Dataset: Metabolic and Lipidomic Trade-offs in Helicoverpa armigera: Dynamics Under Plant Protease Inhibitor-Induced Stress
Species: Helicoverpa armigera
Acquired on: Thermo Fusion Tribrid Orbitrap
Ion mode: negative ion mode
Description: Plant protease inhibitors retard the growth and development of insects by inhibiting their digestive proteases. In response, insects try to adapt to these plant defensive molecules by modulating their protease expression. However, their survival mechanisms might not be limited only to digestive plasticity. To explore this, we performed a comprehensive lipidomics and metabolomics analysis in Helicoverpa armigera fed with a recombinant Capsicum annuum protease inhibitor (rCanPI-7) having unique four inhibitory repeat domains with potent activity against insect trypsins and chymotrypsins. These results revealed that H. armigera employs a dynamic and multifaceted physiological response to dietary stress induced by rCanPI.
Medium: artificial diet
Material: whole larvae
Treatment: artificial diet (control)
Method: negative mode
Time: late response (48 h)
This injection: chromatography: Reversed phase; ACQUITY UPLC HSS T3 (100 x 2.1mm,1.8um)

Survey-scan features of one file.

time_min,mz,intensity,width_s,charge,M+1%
8.76,691.503,4.8e4,14,1,35
8.76,844.572,4.8e4,23,1,54
8.76,926.525,3.2e4,55,-,-
8.76,607.422,2.3e4,14,1,38
8.76,1075.582,2.0e4,20,1,71
8.76,659.501,1.9e4,14,1,35
8.76,548.432,1.9e4,13,-,-
8.76,458.868,1.5e4,105,-,-
8.76,757.522,1.3e4,29,-,-
8.76,910.543,1.2e4,18,-,-
8.76,690.780,1.1e4,104,-,-
8.76,819.559,1.1e4,43,-,-
8.76,1083.473,9.9e3,27,-,-
8.76,487.379,9.5e3,18,-,-
8.79,581.352,3.6e4,21,1,43
8.79,715.537,3.3e4,16,1,43
8.79,672.859,2.8e4,75,-,-
8.79,804.482,1.4e4,21,-,-
8.79,857.502,1.2e4,18,-,-
8.79,587.432,9.7e3,68,-,-
8.82,623.417,3.9e4,16,1,39
8.82,623.324,2.9e4,16,1,36
8.82,713.293,1.3e4,16,-,-
8.82,609.390,1.2e4,36,-,-
8.82,691.311,1.2e4,14,-,-
8.85,619.422,3.5e4,16,1,41
8.88,651.500,1.5e4,11,-,-
8.88,539.341,1.3e4,18,-,-
8.88,870.529,1.2e4,12,-,-
8.88,360.974,9.8e3,112,-,-
8.91,639.412,5.2e4,16,1,39
8.91,593.407,4.1e4,16,1,38
8.91,850.464,2.1e4,12,1,54
8.91,740.847,2.1e4,73,-,-
8.91,629.383,2.0e4,14,1,39
8.91,511.885,1.2e4,105,-,-
8.91,707.399,1.2e4,14,-,-
8.91,986.438,1.1e4,11,-,-
8.94,753.504,1.9e4,12,-,-
8.94,579.872,1.6e4,66,-,-
8.94,762.535,1.0e4,14,-,-
8.94,428.961,1.0e4,105,-,-
8.97,741.553,7.1e4,23,1,47
8.97,569.479,5.1e4,27,1,43
8.97,604.872,4.0e4,104,-,-
8.97,767.487,3.9e4,18,1,50
8.97,738.508,2.6e4,23,1,34
8.97,495.405,1.4e4,25,-,-
8.97,809.540,1.2e4,23,1,60
8.97,821.491,1.1e4,11,-,-
8.97,840.790,1.1e4,61,-,-
9.00,505.332,1.4e4,12,-,-
9.03,733.514,4.6e4,14,1,47
9.03,341.306,3.3e4,21,1,24
9.03,776.545,2.0e4,12,1,39
9.03,651.437,2.0e4,43,1,46
9.03,786.843,1.6e4,66,-,-
9.03,590.902,1.6e4,86,-,-
9.03,640.840,1.5e4,68,-,-
9.03,443.897,1.2e4,77,-,-
9.06,729.454,9.4e4,43,1,41
9.06,865.429,4.8e4,45,1,41
9.06,933.416,4.1e4,41,1,38
9.06,758.477,3.1e4,14,1,40
9.06,798.444,2.8e4,29,1,31
9.06,718.856,2.7e4,68,1,25
9.06,537.900,2.4e4,70,-,-
9.06,1069.390,2.4e4,38,-,-
9.06,846.529,2.3e4,12,1,49
9.06,730.817,1.2e4,64,-,-
9.06,991.375,1.2e4,34,-,-
9.06,631.452,9.3e3,39,-,-
9.09,635.451,8.3e4,55,1,39
9.09,238.932,4.7e4,111,-,-
9.09,864.597,2.8e4,14,1,40
9.09,1001.403,2.1e4,50,1,53
9.09,489.416,1.6e4,18,-,-
9.09,975.388,1.6e4,23,-,-
9.09,1137.378,1.4e4,46,-,-
9.09,566.903,1.1e4,98,-,-
9.09,520.377,9.7e3,13,-,-
9.09,626.512,9.3e3,9,-,-
9.12,703.438,4.2e4,48,1,48
9.12,771.426,3.0e4,46,1,41
9.12,716.840,2.1e4,72,-,-
9.12,572.852,1.8e4,70,-,-
9.12,609.521,1.8e4,13,-,-
9.12,719.425,1.4e4,41,-,-
9.12,609.485,1.2e4,11,-,-
9.12,589.410,1.1e4,11,-,-
9.12,355.322,1.1e4,14,-,-
9.12,391.897,1.0e4,64,-,-
9.12,625.422,1.0e4,63,-,-
9.12,583.884,9.4e3,43,-,-
9.15,705.420,6.5e4,13,1,35
9.15,654.422,5.6e4,14,1,49
9.15,521.421,4.9e4,21,1,41
9.15,500.853,3.2e4,72,-,-
9.15,657.889,2.1e4,100,-,-
9.15,504.864,1.8e4,66,-,-
9.15,787.413,1.7e4,45,1,50
9.15,367.906,1.5e4,74,-,-
9.15,751.407,1.5e4,27,-,-
9.15,496.949,1.1e4,104,-,-
9.15,1070.393,9.4e3,34,-,-
9.18,797.441,5.9e4,43,-,-
9.18,635.501,3.3e4,23,1,44
9.18,791.529,2.5e4,16,1,47
9.18,432.361,2.2e4,16,-,-
9.18,706.812,1.7e4,63,-,-
9.18,855.400,1.5e4,43,1,46
9.18,918.806,1.3e4,55,-,-
9.18,689.425,1.2e4,14,-,-
9.18,595.859,1.0e4,66,-,-
9.18,986.793,9.9e3,39,-,-
9.18,799.558,9.4e3,27,-,-
9.21,734.477,8.4e4,14,1,43
9.21,617.421,6.2e4,13,1,38
9.21,607.392,3.7e4,13,-,-
9.21,589.297,3.7e4,18,1,39
9.21,664.425,2.4e4,14,1,53
9.21,296.890,1.8e4,104,-,-
9.21,802.464,1.5e4,13,-,-
9.21,731.398,1.5e4,13,1,51
9.24,540.419,4.0e4,14,1,39
9.24,855.503,3.3e4,25,1,45
9.24,647.501,1.8e4,13,-,-
9.24,877.546,1.8e4,16,1,53
9.24,638.824,1.7e4,68,-,-
9.24,928.835,1.6e4,61,-,-
9.24,634.411,1.5e4,9,-,-
9.24,725.876,1.5e4,68,-,-
9.24,265.951,1.3e4,77,-,-
9.24,808.834,1.2e4,64,-,-
9.24,663.471,1.2e4,43,-,-
9.24,923.388,1.2e4,41,-,-
9.24,814.486,1.1e4,16,-,-
9.24,564.936,1.0e4,68,-,-
9.24,1127.348,9.3e3,29,-,-
9.27,822.529,7.9e4,14,1,52
9.27,746.498,5.3e4,18,1,48
9.27,432.865,2.9e4,72,-,-
9.27,890.516,1.3e4,13,1,60
9.27,643.437,1.2e4,9,-,-
9.27,632.355,1.1e4,11,-,-
9.27,774.799,1.1e4,57,-,-
9.27,717.471,1.1e4,14,-,-
9.27,928.540,9.6e3,27,-,-
9.30,409.311,6.8e4,29,1,34
9.30,714.844,6.5e4,70,-,-
9.30,756.519,5.8e4,20,1,46
9.30,569.352,5.2e4,16,1,38
9.30,704.815,2.4e4,64,-,-
9.30,850.819,2.4e4,63,-,-
9.30,772.802,1.7e4,63,-,-
9.30,662.830,1.6e4,68,-,-
9.30,517.266,1.4e4,9,-,-
9.30,681.543,1.1e4,30,-,-
9.30,776.815,9.4e3,63,-,-
9.33,881.519,7.5e4,18,1,47
9.33,782.831,4.2e4,68,-,-
9.33,580.865,4.1e4,102,-,-
9.33,661.482,3.8e4,14,1,39
9.33,785.488,1.7e4,18,1,65
9.33,579.463,1.7e4,29,-,-
9.33,899.489,1.6e4,16,1,70
9.33,527.871,1.3e4,64,-,-
9.33,459.884,1.1e4,72,-,-
9.33,435.894,1.1e4,72,-,-
9.36,629.467,9.4e4,14,1,31
9.36,444.891,4.4e4,105,2,37
9.36,376.903,3.5e4,107,-,-
9.36,636.828,2.9e4,66,-,-
9.36,730.503,2.1e4,23,1,43
9.36,502.850,1.9e4,68,-,-
9.36,434.862,1.6e4,77,-,-
9.36,524.431,1.6e4,11,-,-
9.36,697.454,1.6e4,13,-,-
9.36,435.361,1.5e4,21,-,-
9.36,784.828,1.4e4,68,-,-
9.36,927.536,1.3e4,43,-,-
9.36,617.467,1.3e4,16,-,-
9.36,291.196,1.2e4,23,-,-
9.36,949.506,1.2e4,18,-,-
9.39,646.856,9.1e4,70,1,12
9.39,512.878,4.5e4,105,-,-
9.39,860.847,3.5e4,64,-,-
9.39,333.938,2.3e4,73,-,-
9.39,605.888,2.1e4,64,-,-
9.39,594.843,1.7e4,75,-,-
9.39,379.268,1.6e4,108,-,-
9.39,366.875,1.6e4,59,-,-
9.39,673.876,1.4e4,64,-,-
9.39,830.592,1.2e4,90,-,-
9.42,306.919,9.2e4,109,-,-
9.42,687.498,8.1e4,16,1,56
9.42,792.860,5.4e4,70,-,-
9.42,818.555,4.9e4,18,1,45
9.42,659.466,4.4e4,13,1,36
9.42,707.466,3.7e4,16,1,36
